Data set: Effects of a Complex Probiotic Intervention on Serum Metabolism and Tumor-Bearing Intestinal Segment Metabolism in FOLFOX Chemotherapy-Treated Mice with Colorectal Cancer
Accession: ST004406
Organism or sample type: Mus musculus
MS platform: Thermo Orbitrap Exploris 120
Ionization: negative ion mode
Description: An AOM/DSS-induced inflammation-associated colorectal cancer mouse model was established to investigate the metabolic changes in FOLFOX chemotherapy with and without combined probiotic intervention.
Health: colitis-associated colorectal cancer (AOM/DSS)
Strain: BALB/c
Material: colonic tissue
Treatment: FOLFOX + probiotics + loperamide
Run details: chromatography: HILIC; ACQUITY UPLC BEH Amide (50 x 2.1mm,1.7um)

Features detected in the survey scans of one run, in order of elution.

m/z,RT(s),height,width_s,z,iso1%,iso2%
436.050,245,2.7e5,6,-,-,-
431.032,245,1.7e5,5,-,-,-
516.052,245,1.4e5,4,-,-,-
510.061,245,1.4e5,6,-,-,-
274.989,245,1.1e5,27,-,-,-
480.029,245,1.1e5,5,-,-,-
168.990,246,1.3e6,6,1,3,-
287.016,246,4.9e5,6,-,-,-
258.985,246,4.3e5,6,-,-,-
444.032,246,1.7e5,4,-,-,-
223.019,246,1.7e5,25,-,-,-
246.967,246,1.5e5,5,-,-,-
171.006,246,4.8e5,6,-,-,-
613.138,246,3.4e5,3,-,-,-
334.124,246,1.7e5,8,-,-,-
250.993,246,1.3e5,7,-,-,-
322.043,247,6.3e5,5,1,11,-
136.964,247,4.7e5,3,-,-,-
154.974,247,3.6e5,3,-,-,-
143.991,247,2.8e5,24,-,-,-
262.056,247,2.1e5,3,-,-,-
566.121,248,1.0e6,3,1,22,11
303.082,248,6.7e5,4,-,-,-
588.103,248,2.2e5,3,-,-,-
216.134,248,1.2e5,5,-,-,-
311.014,249,3.9e5,8,1,8,-
604.207,249,3.5e5,3,1,24,-
565.046,249,2.1e5,3,-,-,-
319.006,249,1.8e5,8,-,-,-
138.980,249,1.2e6,6,-,-,-
323.027,249,1.1e6,5,1,9,-
246.061,249,5.3e5,3,-,-,-
547.119,249,5.1e5,3,-,-,-
228.975,249,3.5e5,6,-,-,-
487.098,249,3.2e5,4,-,-,-
298.069,249,3.1e5,3,-,-,-
242.006,249,2.3e5,4,-,-,-
260.040,249,2.1e5,3,-,-,-
329.029,249,1.8e5,3,-,-,-
211.000,249,1.8e5,6,-,-,-
291.082,249,1.6e5,4,-,-,-
313.988,249,1.5e5,8,-,-,-
216.957,249,1.2e5,7,-,-,-
607.182,249,1.2e5,6,-,-,-
340.988,249,1.1e5,10,-,-,-
326.988,249,1.1e5,8,-,-,-
569.101,250,2.0e5,3,-,-,-
309.039,250,1.7e5,3,-,-,-
236.022,250,1.5e5,4,-,-,-
175.024,251,8.7e5,3,-,-,-
375.037,251,4.6e5,3,-,-,-
435.047,251,3.3e5,3,-,-,-
272.088,251,3.2e5,3,-,-,-
218.030,251,2.9e5,3,-,-,-
441.067,251,2.6e5,3,-,-,-
457.042,251,2.3e5,3,-,-,-
567.100,251,2.3e5,3,-,-,-
422.059,251,2.0e5,3,-,-,-
449.058,251,1.8e5,3,-,-,-
382.051,251,1.7e5,8,-,-,-
477.068,251,1.6e5,3,-,-,-
157.014,251,1.5e5,3,-,-,-
226.011,251,1.2e5,8,-,-,-
174.040,251,1.1e5,5,-,-,-
445.052,251,8.5e5,3,-,-,-
235.008,251,2.5e5,28,-,-,-
281.978,251,2.0e5,67,-,-,-
467.033,251,1.2e5,3,-,-,-
243.038,251,1.2e5,6,-,-,-
376.042,252,6.1e5,3,-,-,-
132.995,252,4.5e5,26,-,-,-
244.022,252,2.9e5,7,-,-,-
392.016,252,2.1e5,2,-,-,-
398.025,252,1.8e5,3,-,-,-
352.092,252,1.5e5,3,-,-,-
396.053,252,1.2e5,3,-,-,-
369.020,253,5.2e5,6,1,12,-
274.032,253,1.4e5,12,-,-,-
145.014,253,1.3e5,23,-,-,-
146.045,253,3.8e5,18,-,-,-
204.014,253,3.4e5,3,-,-,-
199.001,253,2.3e5,11,-,-,-
190.035,253,2.0e5,5,-,-,-
384.994,253,1.9e5,6,-,-,-
243.027,253,1.5e5,5,-,-,-
338.038,253,1.5e5,5,-,-,-
625.159,253,1.4e5,7,1,31,-
451.024,253,1.4e5,5,-,-,-
273.156,253,1.3e5,4,-,-,-
466.999,253,1.3e5,6,-,-,-
146.965,254,7.5e5,23,-,-,-
313.930,254,1.5e5,15,-,-,-
254.014,255,5.8e5,22,-,-,-
173.965,255,4.9e5,24,-,-,-
155.020,255,1.4e5,25,-,-,-
302.146,255,1.1e5,3,-,-,-
261.072,256,1.2e6,3,-,-,-
282.974,256,7.6e5,68,-,-,-
209.975,256,5.3e5,28,-,-,-
110.970,256,2.3e5,24,-,-,-
283.027,256,2.0e5,25,-,-,-
205.035,256,1.9e5,14,-,-,-
299.005,256,1.6e5,26,-,-,-
242.990,256,1.1e5,7,-,-,-
330.995,256,6.2e5,28,-,-,-
117.019,256,4.7e5,31,-,-,-
297.069,256,3.9e5,3,-,-,-
482.100,256,2.3e5,3,-,-,-
229.046,256,1.8e5,3,-,-,-
313.043,256,1.4e5,4,-,-,-
460.063,256,1.3e5,3,-,-,-
161.008,256,1.3e5,57,-,-,-
262.952,257,6.4e5,23,-,-,-
196.975,257,2.9e5,4,-,-,-
247.056,257,2.6e5,3,-,-,-
340.930,257,2.4e5,20,-,-,-
426.020,258,9.1e5,6,1,10,-
338.065,258,6.6e5,4,1,9,-
289.948,258,5.3e5,29,-,-,-
281.014,258,4.4e5,26,-,-,-
274.140,258,2.2e5,4,-,-,-
448.002,258,1.5e5,5,-,-,-
360.034,258,1.4e5,4,-,-,-
360.047,258,1.1e5,4,-,-,-
287.952,258,1.1e6,29,-,-,-
232.952,258,8.7e5,4,-,-,-
244.969,258,5.6e5,4,-,-,-
310.929,258,5.2e5,4,-,-,-
200.965,258,3.6e5,24,-,-,-
214.941,258,3.6e5,4,-,-,-
254.899,258,2.7e5,4,-,-,-
310.956,258,2.4e5,4,-,-,-
581.132,258,1.5e5,4,-,-,-
258.959,258,1.4e5,5,-,-,-
317.027,258,1.2e5,3,-,-,-
404.046,258,1.2e5,6,-,-,-
170.990,258,1.1e5,24,-,-,-
194.905,259,1.3e6,28,-,-,-
322.043,259,7.3e5,6,1,9,-
581.085,259,3.0e5,4,-,-,-
198.954,259,2.3e5,28,-,-,-
176.956,259,1.9e5,4,-,-,-
329.999,259,1.6e5,28,-,-,-
365.929,259,1.6e5,21,-,-,-
274.933,259,1.4e5,5,-,-,-
367.925,259,1.2e5,19,-,-,-
101.980,260,2.9e5,24,-,-,-
221.059,260,2.2e5,27,-,-,-
384.031,261,2.4e5,6,-,-,-
311.096,261,1.6e5,4,-,-,-
337.054,261,1.3e5,5,-,-,-
189.003,261,1.3e5,4,-,-,-
289.114,262,5.5e5,4,1,10,-
235.953,263,6.0e5,21,-,-,-
610.111,263,4.2e5,4,1,26,-
640.138,263,3.3e5,4,-,-,-
154.062,263,2.3e5,27,-,-,-
217.002,264,9.1e5,30,1,9,-
172.957,264,2.9e5,25,-,-,-
154.947,264,2.2e5,25,-,-,-
247.989,264,1.3e5,22,-,-,-
425.079,264,1.2e6,8,1,18,7
447.061,264,2.4e5,6,1,16,-
281.003,265,2.3e5,4,-,-,-
359.973,265,1.6e5,5,-,-,-
460.984,265,1.3e5,5,-,-,-
294.992,266,1.2e6,8,1,9,-
349.016,266,8.9e5,5,1,9,-
341.024,266,7.8e5,5,1,9,-
541.033,266,5.0e5,3,-,-,-
343.999,266,4.5e5,5,-,-,-
370.998,266,3.5e5,5,-,-,-
336.999,266,3.4e5,4,-,-,-
290.944,266,3.0e5,29,-,-,-
293.996,266,2.8e5,8,-,-,-
258.037,266,2.2e5,8,-,-,-
639.009,266,2.0e5,4,-,-,-
557.006,266,2.0e5,3,-,-,-
319.043,266,1.4e5,7,-,-,-
322.017,266,1.4e5,4,-,-,-
386.972,266,1.3e5,5,-,-,-
660.991,266,1.3e5,4,-,-,-
423.028,266,1.2e5,9,-,-,-
378.980,266,8.1e5,5,1,9,-
366.925,266,6.7e5,24,-,-,-
372.969,266,6.3e5,6,1,16,-
394.955,266,3.1e5,5,-,-,-
415.003,266,3.0e5,7,-,-,-
371.973,266,1.6e5,6,-,-,-
376.029,266,1.6e5,3,-,-,-
282.958,266,1.3e5,17,-,-,-
400.963,266,1.2e5,4,-,-,-
476.957,267,4.0e5,5,-,-,-
498.939,267,1.7e5,5,-,-,-
273.001,267,1.6e5,6,-,-,-
662.155,267,1.4e5,6,1,32,-
514.913,267,1.3e5,4,-,-,-
582.116,268,1.2e6,2,1,22,-
492.931,268,1.5e5,4,-,-,-
254.899,268,2.1e5,9,-,-,-
